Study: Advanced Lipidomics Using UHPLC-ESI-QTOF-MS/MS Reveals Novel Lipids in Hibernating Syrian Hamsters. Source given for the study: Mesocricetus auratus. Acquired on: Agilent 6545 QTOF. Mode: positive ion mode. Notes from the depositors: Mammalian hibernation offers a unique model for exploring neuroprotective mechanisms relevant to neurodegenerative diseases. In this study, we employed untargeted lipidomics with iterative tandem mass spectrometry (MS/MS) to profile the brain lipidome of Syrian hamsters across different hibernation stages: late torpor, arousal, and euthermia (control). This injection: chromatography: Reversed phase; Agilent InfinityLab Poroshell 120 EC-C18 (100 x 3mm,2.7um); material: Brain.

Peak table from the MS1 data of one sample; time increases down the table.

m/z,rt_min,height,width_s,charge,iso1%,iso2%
787.669,11.95,1.4e4,7,1,48,18
842.720,11.95,1.2e4,4,-,-,-
668.619,11.95,6.9e3,25,1,44,11
802.678,11.97,9.1e4,4,1,60,-
824.660,11.97,8.9e4,4,-,-,-
828.694,11.97,6.7e4,4,1,51,15
850.675,11.97,6.2e4,4,-,-,-
704.667,11.97,3.0e4,4,1,45,-
790.633,11.97,2.0e4,6,1,42,-
886.746,11.97,1.7e4,4,1,53,-
861.734,11.97,1.2e4,4,-,-,-
666.638,11.97,3.1e3,7,-,-,-
816.649,12.00,8.3e4,6,1,48,11
836.663,12.00,7.7e4,4,1,42,-
874.702,12.00,2.9e4,6,1,52,14
796.667,12.00,2.4e4,6,1,56,15
842.663,12.00,1.4e4,7,1,52,13
862.675,12.00,1.3e4,8,-,-,-
793.618,12.00,6.3e3,7,-,-,-
838.632,12.00,6.3e3,6,1,45,83
840.693,12.00,5.9e3,7,1,59,-
900.716,12.00,4.8e3,4,1,61,20
822.681,12.00,4.7e3,4,-,-,-
898.745,12.00,3.9e3,6,-,-,-
721.508,12.02,9.6e4,23,1,42,8
141.139,12.02,4.1e3,378,-,-,-
834.681,12.04,7.4e4,6,-,-,-
663.454,12.04,2.7e4,25,1,40,9
808.664,12.04,1.2e4,6,-,-,-
844.734,12.04,7.6e3,7,-,-,-
696.650,12.04,3.0e3,29,1,47,16
815.701,12.07,3.6e4,4,1,56,-
692.666,12.07,8.9e3,6,1,48,13
820.664,12.07,5.5e3,6,-,-,-
666.646,12.07,4.0e3,6,1,62,-
908.258,12.07,3.1e3,6,-,-,-
951.283,12.07,2.6e3,4,-,-,-
882.749,12.07,2.6e3,6,-,-,-
838.678,12.09,1.6e4,4,-,-,-
651.651,12.09,6.2e3,6,1,40,-
